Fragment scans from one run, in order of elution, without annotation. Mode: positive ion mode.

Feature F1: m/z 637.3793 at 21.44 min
271.2327/5% | 313.2590/100% | 355.4046/4% | 383.1480/3% | 385.0327/4% | 397.2851/3% | 408.3922/4% | 438.9963/22% | 457.2916/56% | 465.1424/3% | 475.4126/12% | 584.3640/4% | 609.3649/3% | 618.3539/4% | 619.8301/4%

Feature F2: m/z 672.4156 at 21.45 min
309.3241/48% | 332.3177/24% | 340.8506/29% | 373.3025/25% | 476.4199/37% | 486.9154/41% | 492.1819/25% | 493.2299/38% | 493.8991/40% | 497.4960/22% | 510.7755/63% | 518.2846/33% | 610.4113/21% | 613.3916/21% | 627.1679/28% | 655.1013/100% | 655.6118/73% | 656.2243/31%

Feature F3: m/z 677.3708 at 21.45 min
347.1218/5% | 365.1125/7% | 515.3284/100% | 516.3055/28%

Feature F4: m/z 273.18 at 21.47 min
157.0895/13% | 161.0204/22% | 171.0365/16% | 172.9760/20% | 185.1612/24% | 191.1365/11% | 197.1583/25% | 199.0769/54% | 203.0716/21% | 211.1153/12% | 213.1618/31% | 214.9458/13% | 227.2635/15% | 227.9267/75% | 229.1171/13% | 231.1581/17% | 237.1636/22% | 255.1713/100%

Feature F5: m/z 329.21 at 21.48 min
120.9435/12% | 128.9792/14% | 133.0930/12% | 142.9478/12% | 161.1569/14% | 181.1753/19% | 185.1566/51% | 189.1966/14% | 194.9589/13% | 203.0945/15% | 221.1708/26% | 237.1708/14% | 253.1573/15% | 262.9966/20% | 269.3060/30% | 279.1250/37% | 297.0731/87% | 311.2171/100%

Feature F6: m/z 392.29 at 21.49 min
148.9911/100% | 149.9276/60% | 166.9208/22% | 168.1185/5% | 261.7641/13% | 278.9588/16% | 280.0851/35% | 294.2945/4% | 311.1661/9% | 315.2744/3% | 329.3185/12% | 357.3368/6% | 361.2380/3% | 374.2713/3% | 375.2346/4%

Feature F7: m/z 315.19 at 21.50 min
167.0383/13% | 169.1939/9% | 185.0429/12% | 187.1716/10% | 195.0840/10% | 201.0361/17% | 207.1556/13% | 211.1319/12% | 213.1039/11% | 223.0778/15% | 237.1082/14% | 241.0679/47% | 243.0823/27% | 261.1946/8% | 269.2388/11% | 273.6939/13% | 279.0286/18% | 297.0692/100%

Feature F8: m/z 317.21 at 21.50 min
185.0988/13% | 187.1706/10% | 201.1424/9% | 203.1692/9% | 213.0704/9% | 229.1496/11% | 237.2234/6% | 243.1020/6% | 257.1859/7% | 263.2470/13% | 271.1042/7% | 275.0509/8% | 281.0160/27% | 289.0910/6% | 299.0623/100% | 300.0144/5% | 308.1208/6% | 308.8430/5%

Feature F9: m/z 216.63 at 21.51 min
105.0664/9% | 133.8656/15% | 135.0530/10% | 149.0500/9% | 157.1539/12% | 169.8588/12% | 170.9386/36% | 175.1086/40% | 175.8719/18% | 177.8022/21% | 183.9221/19% | 187.0818/24% | 188.1781/20% | 189.0795/34% | 197.9197/100% | 198.9491/56% | 200.1575/10% | 207.1488/12%

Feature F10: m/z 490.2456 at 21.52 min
187.1593/24% | 303.1214/29% | 325.3628/39% | 342.1167/31% | 343.2691/33% | 345.3665/29% | 358.8217/40% | 374.0896/32% | 393.0598/27% | 414.1177/26% | 432.3341/93% | 432.8972/38% | 444.2928/61% | 448.7129/85% | 454.8659/28% | 472.2413/100% | 472.9789/75% | 480.9980/44%

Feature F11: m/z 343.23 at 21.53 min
195.1651/3% | 209.2387/4% | 211.1307/5% | 213.2174/9% | 225.1744/4% | 229.1630/4% | 231.1887/14% | 237.0670/7% | 241.1369/4% | 243.1426/5% | 245.2540/3% | 255.0569/6% | 271.1466/3% | 273.2126/5% | 289.1827/7% | 297.2533/5% | 307.2011/15% | 325.1567/100%

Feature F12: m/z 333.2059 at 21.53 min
149.0592/7% | 154.8529/3% | 187.2419/3% | 191.0601/20% | 209.0901/6% | 219.2300/3% | 221.1364/4% | 231.2104/3% | 237.1352/5% | 255.2442/6% | 261.2210/4% | 273.0482/4% | 279.0696/8% | 287.2750/4% | 297.2581/22% | 315.1323/100%

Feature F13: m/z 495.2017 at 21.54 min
304.3467/12% | 311.8274/15% | 324.2780/31% | 327.3890/13% | 359.2548/21% | 391.0182/14% | 397.4297/23% | 415.3646/27% | 423.0190/12% | 427.1668/13% | 435.0436/40% | 437.6786/28% | 448.4687/25% | 449.1731/37% | 453.1746/23% | 477.1929/100% | 486.0910/85% | 486.7480/24%

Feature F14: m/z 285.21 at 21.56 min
109.0136/7% | 123.0162/5% | 149.1118/6% | 154.9986/8% | 173.0321/5% | 201.1906/9% | 211.0161/15% | 215.2681/5% | 221.1622/10% | 229.2032/6% | 235.1339/5% | 239.0316/33% | 243.1845/14% | 247.2090/5% | 249.2773/10% | 256.9784/7% | 267.1241/100% | 268.1941/10%

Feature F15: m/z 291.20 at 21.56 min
189.1543/4% | 194.8690/3% | 201.0680/5% | 209.2223/3% | 217.2551/3% | 219.2648/6% | 227.0910/5% | 231.1486/5% | 237.1799/15% | 245.1841/4% | 254.7189/3% | 255.2373/26% | 263.0463/3% | 273.1283/100%

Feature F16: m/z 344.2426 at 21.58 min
118.9720/5% | 165.0011/6% | 183.0731/6% | 208.9752/6% | 215.1569/7% | 220.1880/7% | 239.1905/6% | 245.0411/6% | 267.2976/6% | 271.1599/9% | 275.2134/8% | 281.1745/17% | 285.2896/40% | 293.3556/6% | 300.2034/8% | 309.3661/12% | 313.3013/16% | 327.2641/100%

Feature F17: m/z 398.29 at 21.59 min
131.0189/11% | 154.0541/11% | 187.1185/27% | 201.1564/10% | 232.8560/47% | 243.0042/12% | 263.2327/35% | 281.1399/89% | 299.3113/43% | 300.3543/12% | 313.1117/79% | 331.1434/100% | 345.2616/38% | 356.2520/13% | 360.2997/12% | 363.2319/30% | 366.2628/40% | 380.9830/12%

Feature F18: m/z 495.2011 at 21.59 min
212.1391/12% | 235.0980/25% | 290.8769/10% | 297.0337/9% | 299.0756/14% | 319.9037/36% | 386.2688/18% | 387.3756/9% | 390.2428/16% | 397.2335/35% | 398.1615/11% | 409.3063/48% | 436.3755/31% | 460.6533/53% | 477.6878/84% | 478.3667/100% | 478.8672/9% | 486.7372/35%

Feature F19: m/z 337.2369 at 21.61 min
319.2473/100% | 320.1641/13%

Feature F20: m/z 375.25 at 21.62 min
135.0522/17% | 173.1088/12% | 195.1207/10% | 197.0250/9% | 205.1115/11% | 213.0719/22% | 237.2325/17% | 245.0516/9% | 265.1196/14% | 278.9754/11% | 283.2047/34% | 307.2209/21% | 325.2093/74% | 329.0841/12% | 333.1332/10% | 339.0689/15% | 343.2802/70% | 357.1633/100%

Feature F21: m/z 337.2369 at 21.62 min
263.2552/3% | 319.2760/100% | 320.2038/92% | 321.2709/6%

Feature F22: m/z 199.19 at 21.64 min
69.0738/9% | 81.0810/7% | 83.0015/8% | 95.0495/8% | 96.9335/11% | 101.0881/7% | 110.9000/9% | 122.0194/8% | 125.0593/7% | 128.9784/7% | 143.0330/15% | 153.1504/8% | 157.0591/14% | 157.9340/45% | 163.0638/16% | 171.0334/16% | 181.0478/50% | 199.1874/100%

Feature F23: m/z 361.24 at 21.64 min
157.0989/5% | 189.1848/5% | 201.1375/4% | 205.1992/7% | 278.1786/9% | 279.1636/4% | 289.1230/9% | 291.1566/5% | 302.3673/5% | 305.9298/7% | 307.2894/9% | 315.2213/17% | 319.8531/7% | 325.1788/47% | 329.0312/17% | 338.1451/5% | 343.1489/100% | 344.0423/7%

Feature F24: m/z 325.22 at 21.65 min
121.0704/4% | 155.0759/14% | 182.9755/4% | 199.1859/4% | 205.1261/9% | 211.0754/7% | 215.0904/4% | 223.1202/4% | 233.2685/6% | 243.2580/4% | 251.0333/13% | 265.1948/17% | 268.1473/30% | 269.1174/100% | 279.2399/8% | 283.0747/4% | 289.1947/15% | 307.2227/34%

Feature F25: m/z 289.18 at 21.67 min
123.0499/22% | 133.0555/20% | 149.1386/9% | 159.0456/19% | 175.0554/25% | 176.9849/22% | 183.1427/14% | 203.0588/41% | 211.1836/10% | 220.9248/34% | 223.2141/19% | 225.1178/11% | 228.9790/10% | 243.0449/28% | 247.1981/16% | 253.2500/36% | 260.9910/14% | 271.1249/100%

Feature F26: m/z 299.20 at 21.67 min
159.0881/6% | 164.9765/6% | 171.1884/8% | 184.9193/5% | 197.1241/12% | 207.0894/9% | 211.1556/9% | 215.1394/5% | 225.2124/19% | 229.1943/6% | 239.2122/18% | 253.2965/22% | 255.1489/5% | 257.0251/5% | 263.1389/32% | 267.1651/5% | 271.0740/8% | 281.1072/100%

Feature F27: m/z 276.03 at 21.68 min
117.1512/22% | 118.9979/18% | 121.0468/20% | 130.9782/17% | 159.1917/20% | 160.9213/29% | 173.0807/100% | 174.1747/48% | 183.2196/31% | 197.0868/22% | 211.0502/28% | 229.1621/22% | 234.0358/20% | 234.9039/53% | 239.0777/81% | 248.1466/33% | 257.1521/66% | 258.0951/70%

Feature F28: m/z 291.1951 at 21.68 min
149.0777/9% | 176.0402/8% | 177.0244/5% | 184.1218/7% | 185.2023/12% | 194.0069/5% | 201.0920/12% | 202.1370/17% | 210.2368/15% | 218.1192/6% | 219.1426/100% | 220.2485/39% | 238.2320/32% | 246.2671/6% | 250.9935/5% | 256.1608/41% | 274.1070/84% | 275.1346/5%

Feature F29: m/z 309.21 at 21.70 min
151.0942/3% | 171.1812/3% | 221.1700/5% | 265.1875/4% | 277.1353/52% | 278.2582/3% | 281.0577/3% | 291.1744/100% | 292.2401/5%

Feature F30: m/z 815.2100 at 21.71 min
324.0719/6% | 569.5422/3% | 681.4127/9% | 687.3705/7% | 733.7091/35% | 737.4682/2% | 754.7087/4% | 761.2469/6% | 770.9504/3% | 782.4719/13% | 815.2208/100%

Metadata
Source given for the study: sea water
Mass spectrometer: TSQ Vantage (Thermo Scientific)
Setting: coastal bay, surface water
Method: reverse phase LC, TSQ Vantage SRM, ESI
Material: surface seawater
Dataset: MetaboLights MTBLS293 - GNPS Metabolites from surface seawater collected in Narragansett Bay
Keywords: sea water
